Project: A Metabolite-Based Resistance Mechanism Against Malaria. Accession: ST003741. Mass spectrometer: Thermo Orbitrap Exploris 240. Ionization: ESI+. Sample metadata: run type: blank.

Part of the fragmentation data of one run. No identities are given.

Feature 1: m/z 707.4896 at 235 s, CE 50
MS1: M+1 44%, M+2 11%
111.5606;100 | 139.0370;100 | 117.5441;99 | 127.2733;98

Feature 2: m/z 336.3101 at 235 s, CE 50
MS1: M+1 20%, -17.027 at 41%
94.3028;100 | 106.5898;87 | 64.2783;82 | 84.5609;77 | 54.6098;77 | 69.8302;75 | 258.5077;74 | 219.5376;74

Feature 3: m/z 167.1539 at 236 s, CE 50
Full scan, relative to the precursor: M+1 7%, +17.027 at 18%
167.1550;100 | 123.0400;45 | 52.3757;38 | 160.2598;35 | 45.7940;33

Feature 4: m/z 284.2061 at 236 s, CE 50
241.3786;100 | 183.8314;89 | 232.2081;86 | 82.9055;76

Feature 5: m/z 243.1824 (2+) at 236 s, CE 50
102.0914;100 | 57.5485;32 | 142.8306;31 | 79.2154;31 | 79.5623;30 | 92.7608;30 | 356.2860;29 | 66.3399;29

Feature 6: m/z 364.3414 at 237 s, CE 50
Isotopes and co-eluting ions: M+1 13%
67.1106;100 | 145.6028;96 | 118.4783;95 | 104.3044;94 | 84.4026;92 | 97.4331;90

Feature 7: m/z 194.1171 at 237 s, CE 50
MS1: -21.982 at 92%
135.0441;100 | 194.1181;51 | 107.0490;19 | 58.0650;12

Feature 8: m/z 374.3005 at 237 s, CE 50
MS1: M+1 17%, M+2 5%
197.4335;100 | 54.3185;96 | 254.8045;86

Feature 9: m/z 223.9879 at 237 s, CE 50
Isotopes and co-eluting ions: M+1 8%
222.3840;100 | 196.3054;99 | 155.9745;94 | 50.7450;83

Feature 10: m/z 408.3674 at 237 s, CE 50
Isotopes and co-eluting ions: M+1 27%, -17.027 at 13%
84.4686;100 | 86.5833;96 | 72.7636;92 | 263.5408;87 | 357.9235;87 | 63.1811;86 | 275.9918;84 | 167.1230;81
54.5979;81 | 80.8444;80

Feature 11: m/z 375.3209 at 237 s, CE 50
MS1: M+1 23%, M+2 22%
120.4566;100 | 65.5298;95 | 264.7852;95

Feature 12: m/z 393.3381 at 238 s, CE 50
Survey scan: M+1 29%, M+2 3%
322.2529;100 | 250.1593;25 | 251.1669;21 | 189.2452;18 | 236.1430;12 | 296.3686;12

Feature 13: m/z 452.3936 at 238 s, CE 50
89.0597;100 | 394.2707;82 | 416.4387;78 | 407.2604;76 | 205.1700;75 | 64.9741;69

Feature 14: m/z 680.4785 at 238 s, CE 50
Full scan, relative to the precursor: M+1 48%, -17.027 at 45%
589.8783;100 | 239.3157;71

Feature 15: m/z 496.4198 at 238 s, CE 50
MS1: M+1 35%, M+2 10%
89.0598;100 | 210.3926;56 | 87.1194;54 | 129.2690;54 | 64.1553;54 | 91.9553;52 | 259.4426;50

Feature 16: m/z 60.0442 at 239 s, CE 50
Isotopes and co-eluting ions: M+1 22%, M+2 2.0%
60.0443;100 | 43.0178;36 | 42.0338;1

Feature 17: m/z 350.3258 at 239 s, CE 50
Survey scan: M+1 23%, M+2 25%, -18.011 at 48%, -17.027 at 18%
79.9758;100 | 347.1977;98 | 80.0582;97 | 291.8757;97 | 79.0475;95 | 148.9727;95 | 52.0131;94 | 182.0303;93
136.8324;92 | 87.0268;91

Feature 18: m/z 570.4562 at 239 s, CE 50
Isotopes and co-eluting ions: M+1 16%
89.0596;100 | 299.3129;48 | 72.1023;48 | 207.9855;44

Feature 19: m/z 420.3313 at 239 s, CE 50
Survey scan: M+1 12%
143.8801;100 | 262.1571;97 | 72.0401;90 | 273.9536;86

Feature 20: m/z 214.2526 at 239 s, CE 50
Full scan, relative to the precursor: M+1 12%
214.2530;100 | 72.6600;85 | 128.6334;85 | 86.3288;75 | 65.8370;75 | 140.4346;74 | 90.9633;73 | 139.0290;70
73.7619;69

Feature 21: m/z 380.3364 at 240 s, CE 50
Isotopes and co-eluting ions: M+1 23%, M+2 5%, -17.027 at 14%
89.0604;100 | 114.0834;73 | 208.2570;70 | 83.0017;64

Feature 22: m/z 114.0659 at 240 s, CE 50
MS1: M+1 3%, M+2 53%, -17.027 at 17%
114.0660;100 | 44.0495;74 | 68.0495;19

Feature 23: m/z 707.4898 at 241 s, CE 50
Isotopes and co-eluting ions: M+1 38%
173.1227;100 | 134.4321;100 | 588.8851;94 | 102.3811;92

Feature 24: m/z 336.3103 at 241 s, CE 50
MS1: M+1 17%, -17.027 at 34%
316.1929;100 | 120.1601;94 | 50.9950;88 | 139.9865;88

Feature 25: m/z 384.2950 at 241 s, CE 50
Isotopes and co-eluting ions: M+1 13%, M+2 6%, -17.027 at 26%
193.6966;100 | 62.9907;97 | 149.4991;91 | 204.7690;90 | 209.4333;80

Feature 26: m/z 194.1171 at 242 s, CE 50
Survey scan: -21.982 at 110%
135.0440;100 | 194.1169;65 | 58.0652;33 | 107.0492;28

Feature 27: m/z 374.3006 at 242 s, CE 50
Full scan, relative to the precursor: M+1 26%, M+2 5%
282.1132;100 | 80.2692;94 | 139.2382;91

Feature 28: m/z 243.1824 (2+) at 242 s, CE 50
102.0913;100 | 123.1172;52 | 110.9554;38 | 103.5804;35 | 67.0183;30 | 171.2030;28 | 65.9247;27 | 123.0850;27
225.1771;27 | 97.8139;26

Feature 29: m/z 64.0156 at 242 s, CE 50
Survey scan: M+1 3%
58.8053;100 | 46.9187;89 | 51.9322;89 | 40.4295;75

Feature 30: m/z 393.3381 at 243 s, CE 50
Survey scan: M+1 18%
322.2529;100 | 251.1675;28 | 88.8711;11 | 88.9105;10 | 96.0545;10 | 122.0668;10 | 87.1033;9

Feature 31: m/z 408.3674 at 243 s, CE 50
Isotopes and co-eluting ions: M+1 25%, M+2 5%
53.2012;100 | 190.9426;91 | 51.3726;90

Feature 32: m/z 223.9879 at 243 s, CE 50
73.3545;100 | 132.5341;95 | 73.3491;92 | 102.7353;86

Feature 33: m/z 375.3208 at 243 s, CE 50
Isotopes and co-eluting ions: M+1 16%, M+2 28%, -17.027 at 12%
156.8812;100 | 110.4431;95 | 63.5590;88 | 312.2122;83 | 315.0740;78 | 68.3782;76

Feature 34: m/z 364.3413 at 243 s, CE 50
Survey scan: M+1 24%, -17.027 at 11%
205.0535;100 | 109.1485;97 | 283.1657;96 | 122.8414;86

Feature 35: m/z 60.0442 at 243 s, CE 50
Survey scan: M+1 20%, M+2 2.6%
60.0443;100 | 43.0178;36 | 42.0337;1

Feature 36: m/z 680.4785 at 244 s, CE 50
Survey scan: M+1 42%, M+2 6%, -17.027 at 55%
85.8451;100 | 413.0708;81 | 80.5093;78 | 99.9681;75 | 478.3278;73 | 172.5304;68

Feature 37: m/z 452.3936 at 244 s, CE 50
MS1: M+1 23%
68.3348;100 | 247.3014;92 | 210.6144;90 | 178.3088;88 | 447.6413;84 | 51.8372;81 | 116.2146;81

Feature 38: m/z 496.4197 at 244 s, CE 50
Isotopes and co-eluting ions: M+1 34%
87.8288;100 | 175.2778;91

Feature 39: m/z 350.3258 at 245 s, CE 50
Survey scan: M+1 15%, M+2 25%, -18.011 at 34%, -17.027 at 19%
312.1360;100 | 108.7180;89 | 301.1085;89

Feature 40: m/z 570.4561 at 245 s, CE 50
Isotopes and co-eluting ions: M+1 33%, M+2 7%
82.4723;100 | 83.2681;91 | 102.4396;87 | 97.5440;84

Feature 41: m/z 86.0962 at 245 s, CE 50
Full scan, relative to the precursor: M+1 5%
86.0965;100 | 77.5854;43

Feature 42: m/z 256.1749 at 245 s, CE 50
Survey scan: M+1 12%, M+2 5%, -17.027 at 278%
92.6035;100

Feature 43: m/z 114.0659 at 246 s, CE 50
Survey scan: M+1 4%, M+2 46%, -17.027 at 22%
114.0663;100 | 44.0494;79

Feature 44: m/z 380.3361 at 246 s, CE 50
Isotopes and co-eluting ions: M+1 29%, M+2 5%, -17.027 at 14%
357.1046;100 | 233.5681;97 | 57.9403;86 | 206.8560;79 | 67.3953;76

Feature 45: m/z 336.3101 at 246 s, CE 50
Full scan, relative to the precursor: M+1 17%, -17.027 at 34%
81.5157;100 | 66.8086;92 | 76.9868;85 | 98.2168;85

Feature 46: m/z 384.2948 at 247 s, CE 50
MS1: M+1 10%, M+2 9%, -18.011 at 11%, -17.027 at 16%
59.0492;100 | 201.5233;64 | 198.7560;62 | 91.7396;61 | 378.0555;61 | 52.5494;60 | 84.2427;57 | 51.1716;57
89.1346;57 | 114.4923;56

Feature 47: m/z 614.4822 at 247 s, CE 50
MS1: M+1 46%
450.8815;100 | 89.0598;94 | 86.0464;92 | 494.3380;90 | 315.0948;87 | 90.0996;86

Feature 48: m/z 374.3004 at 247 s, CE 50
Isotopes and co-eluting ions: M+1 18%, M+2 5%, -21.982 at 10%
59.7006;100 | 262.6105;95 | 53.2658;93 | 62.5179;90 | 214.7304;89 | 63.5854;88 | 270.0962;87

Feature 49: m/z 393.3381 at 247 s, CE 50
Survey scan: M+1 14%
322.2519;100 | 251.1665;25 | 64.8530;12 | 263.5469;11 | 75.9745;10

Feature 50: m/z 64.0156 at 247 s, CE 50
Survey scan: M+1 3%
61.9403;100

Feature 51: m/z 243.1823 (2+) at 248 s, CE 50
102.0916;100 | 54.0317;78 | 68.3713;75 | 63.6451;75 | 68.8887;67 | 117.4523;65 | 136.7798;65 | 88.4215;61
86.4550;60

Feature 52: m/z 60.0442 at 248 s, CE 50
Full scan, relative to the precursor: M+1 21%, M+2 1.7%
60.0443;100 | 43.0178;30 | 42.0337;1

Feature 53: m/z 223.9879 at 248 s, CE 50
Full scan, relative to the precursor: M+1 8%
162.0673;100 | 136.6211;99 | 86.6590;83

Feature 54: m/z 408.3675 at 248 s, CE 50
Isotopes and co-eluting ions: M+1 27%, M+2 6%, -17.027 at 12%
296.3604;100 | 89.0600;99 | 182.2185;95 | 230.0116;85

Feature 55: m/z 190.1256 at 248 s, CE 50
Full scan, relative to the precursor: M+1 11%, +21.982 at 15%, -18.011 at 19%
68.7899;100 | 56.4617;99 | 56.4652;98 | 167.1156;94

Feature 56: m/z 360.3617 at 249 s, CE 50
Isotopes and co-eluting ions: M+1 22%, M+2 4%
91.0539;100 | 360.3658;88 | 58.0652;57 | 195.3958;48 | 51.2269;41 | 165.5578;39

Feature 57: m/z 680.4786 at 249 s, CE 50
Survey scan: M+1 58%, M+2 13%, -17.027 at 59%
277.4329;100 | 243.0650;81

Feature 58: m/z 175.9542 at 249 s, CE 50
69.8760;100 | 152.9376;95 | 94.5192;86 | 77.7663;82

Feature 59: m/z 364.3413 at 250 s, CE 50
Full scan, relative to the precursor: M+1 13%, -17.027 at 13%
185.9774;100 | 141.4708;92 | 108.8114;92 | 127.2252;87 | 329.5145;81 | 109.0122;80

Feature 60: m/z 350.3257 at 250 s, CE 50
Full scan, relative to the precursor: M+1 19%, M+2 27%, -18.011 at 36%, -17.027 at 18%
93.8475;100 | 55.1624;99 | 293.6647;99 | 251.6547;97 | 50.8125;97 | 155.3031;88 | 82.8846;86 | 53.6633;81
94.0588;81 | 54.3570;78

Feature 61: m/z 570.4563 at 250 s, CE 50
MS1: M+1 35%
159.8149;100 | 139.1896;94 | 89.0599;86 | 259.2867;85 | 103.3856;83 | 81.7596;75

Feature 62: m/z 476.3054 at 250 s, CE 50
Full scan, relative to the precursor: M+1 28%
91.4832;100 | 90.0188;97 | 91.3234;87

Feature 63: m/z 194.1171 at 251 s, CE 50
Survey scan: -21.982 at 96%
135.0439;100 | 194.1176;98 | 58.0651;36 | 107.0491;35

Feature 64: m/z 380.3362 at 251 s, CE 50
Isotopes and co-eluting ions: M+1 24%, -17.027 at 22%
104.9108;100 | 188.8174;94 | 112.4570;91 | 172.2700;89 | 69.3751;89 | 79.6510;86 | 172.5828;86 | 308.0696;85

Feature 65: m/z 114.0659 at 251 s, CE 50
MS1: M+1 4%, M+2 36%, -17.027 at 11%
114.0657;100 | 44.0494;95 | 68.0495;19

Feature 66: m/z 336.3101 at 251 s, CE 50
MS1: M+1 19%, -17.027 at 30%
169.0023;100 | 75.1083;99 | 57.0699;97 | 190.1905;88 | 130.8563;86

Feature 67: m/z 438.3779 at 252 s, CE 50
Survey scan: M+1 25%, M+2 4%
89.0596;100 | 227.7338;47 | 310.5600;45 | 275.3932;41 | 67.7882;40 | 221.9117;40 | 55.4210;39 | 130.3188;39
146.7807;37 | 55.0103;37

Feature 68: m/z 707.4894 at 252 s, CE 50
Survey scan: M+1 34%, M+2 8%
241.9754;100 | 279.1122;94 | 392.7934;86 | 525.8750;86

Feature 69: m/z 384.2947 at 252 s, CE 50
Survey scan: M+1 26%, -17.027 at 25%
183.0474;100 | 67.3489;99 | 201.5959;98 | 330.1907;96

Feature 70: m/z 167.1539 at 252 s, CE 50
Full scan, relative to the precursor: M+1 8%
167.1541;100 | 92.8253;52 | 69.2102;47 | 141.4002;45

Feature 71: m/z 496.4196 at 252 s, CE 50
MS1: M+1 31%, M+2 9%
89.0600;100 | 413.1450;85 | 295.8173;71 | 451.5195;70

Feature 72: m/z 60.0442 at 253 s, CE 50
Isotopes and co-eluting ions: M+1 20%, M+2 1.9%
60.0443;100 | 43.0178;35 | 42.0337;1

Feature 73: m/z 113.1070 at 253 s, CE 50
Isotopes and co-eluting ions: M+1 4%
113.1070;100 | 83.6543;8

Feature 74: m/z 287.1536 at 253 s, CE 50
180.0806;100 | 177.0676;90 | 181.0893;36 | 97.0048;35 | 81.0701;32 | 99.0809;24 | 279.9713;15 | 76.8799;15

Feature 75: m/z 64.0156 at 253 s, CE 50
56.9079;100 | 45.7698;90 | 45.4945;90 | 41.4166;87

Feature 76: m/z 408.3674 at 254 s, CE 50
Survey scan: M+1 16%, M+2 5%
278.2147;100 | 102.8368;95 | 314.6577;94 | 281.8131;90 | 95.6893;89 | 93.7321;88 | 215.7043;86 | 53.0899;84
65.2410;80

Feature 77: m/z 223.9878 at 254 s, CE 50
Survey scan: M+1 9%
64.6693;100 | 122.5053;89 | 110.8577;86 | 51.1190;85 | 86.8528;84 | 49.8025;82

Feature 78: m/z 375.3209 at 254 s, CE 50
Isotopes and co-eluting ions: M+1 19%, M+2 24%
58.7794;100 | 257.1679;98 | 164.5198;95 | 356.4396;94 | 82.5325;84

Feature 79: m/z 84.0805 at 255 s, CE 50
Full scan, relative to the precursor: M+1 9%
42.0339;100

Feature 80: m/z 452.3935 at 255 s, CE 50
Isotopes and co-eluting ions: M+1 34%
89.0598;100 | 155.9482;55 | 152.9339;47

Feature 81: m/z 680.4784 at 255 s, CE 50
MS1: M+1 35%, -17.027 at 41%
246.8066;100 | 406.8967;95 | 428.7496;90 | 94.0512;87

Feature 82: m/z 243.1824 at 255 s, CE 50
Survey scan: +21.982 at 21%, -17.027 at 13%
67.6042;100 | 157.1001;81

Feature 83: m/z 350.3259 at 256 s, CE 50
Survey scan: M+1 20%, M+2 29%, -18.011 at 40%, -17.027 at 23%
171.8627;100 | 136.9410;93 | 190.9078;92 | 188.8076;83

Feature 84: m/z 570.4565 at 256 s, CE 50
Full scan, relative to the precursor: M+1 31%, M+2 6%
89.0598;100 | 128.8517;55 | 469.6931;52 | 133.0859;51 | 69.9943;50

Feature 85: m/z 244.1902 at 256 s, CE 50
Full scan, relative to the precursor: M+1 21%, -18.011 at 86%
65.9105;100 | 169.1640;86 | 89.9597;86 | 215.1077;85 | 110.8604;85 | 113.0898;85 | 65.8928;85 | 102.8653;84
78.0392;83 | 53.0715;81

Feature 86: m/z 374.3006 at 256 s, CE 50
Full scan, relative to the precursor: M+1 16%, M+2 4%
88.5827;100 | 75.4848;96 | 52.8221;91 | 71.8713;86

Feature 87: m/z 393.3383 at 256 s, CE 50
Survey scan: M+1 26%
322.2513;100 | 251.1674;25 | 250.1592;17 | 94.9932;10

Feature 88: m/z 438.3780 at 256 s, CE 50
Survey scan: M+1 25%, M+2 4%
89.0600;100 | 367.4022;64

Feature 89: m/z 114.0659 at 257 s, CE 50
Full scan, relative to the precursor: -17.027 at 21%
44.0495;100 | 114.0660;90 | 68.0494;24 | 95.0860;24 | 73.9884;17

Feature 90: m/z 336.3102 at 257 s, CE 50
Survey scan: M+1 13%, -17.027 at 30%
255.7520;100 | 228.4189;90 | 102.8413;88 | 77.6329;84 | 182.5933;82 | 67.6271;82 | 94.1662;80 | 163.5635;73

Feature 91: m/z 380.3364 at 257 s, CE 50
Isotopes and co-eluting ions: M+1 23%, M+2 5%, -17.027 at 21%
89.0595;100 | 80.0464;84 | 84.0533;84 | 86.8988;70

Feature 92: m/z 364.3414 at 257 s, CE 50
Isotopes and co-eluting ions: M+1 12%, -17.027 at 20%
188.4798;100 | 355.0398;97 | 137.6891;96

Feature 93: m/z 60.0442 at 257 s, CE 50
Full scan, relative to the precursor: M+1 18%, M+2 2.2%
60.0443;100 | 43.0177;37 | 42.0337;1

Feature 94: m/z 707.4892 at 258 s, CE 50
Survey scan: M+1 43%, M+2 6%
236.3063;100 | 132.9804;97 | 155.0965;95 | 76.9440;91 | 80.5826;89

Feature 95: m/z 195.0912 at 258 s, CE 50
45.0334;100 | 89.0597;35 | 195.0917;27 | 48.1484;11 | 63.5145;10 | 65.4353;10 | 121.2326;9 | 53.6860;9

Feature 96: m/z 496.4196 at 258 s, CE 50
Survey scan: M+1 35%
327.2317;100 | 341.3314;98 | 89.0598;94 | 115.0795;94 | 107.9884;91

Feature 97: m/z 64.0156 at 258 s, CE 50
45.8610;100 | 62.1749;94

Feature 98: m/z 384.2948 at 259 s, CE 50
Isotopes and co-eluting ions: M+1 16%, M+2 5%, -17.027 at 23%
324.4767;100 | 68.3009;99 | 60.8865;99 | 94.2304;98 | 168.8533;92 | 82.1084;83 | 181.5233;81

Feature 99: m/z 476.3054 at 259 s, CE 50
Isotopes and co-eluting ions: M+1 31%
100.2521;100 | 93.6456;99 | 312.0955;99 | 55.7379;93 | 229.0303;87 | 79.6341;84

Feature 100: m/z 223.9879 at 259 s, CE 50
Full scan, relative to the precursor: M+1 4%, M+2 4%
188.7887;100 | 157.9565;92 | 79.5278;88
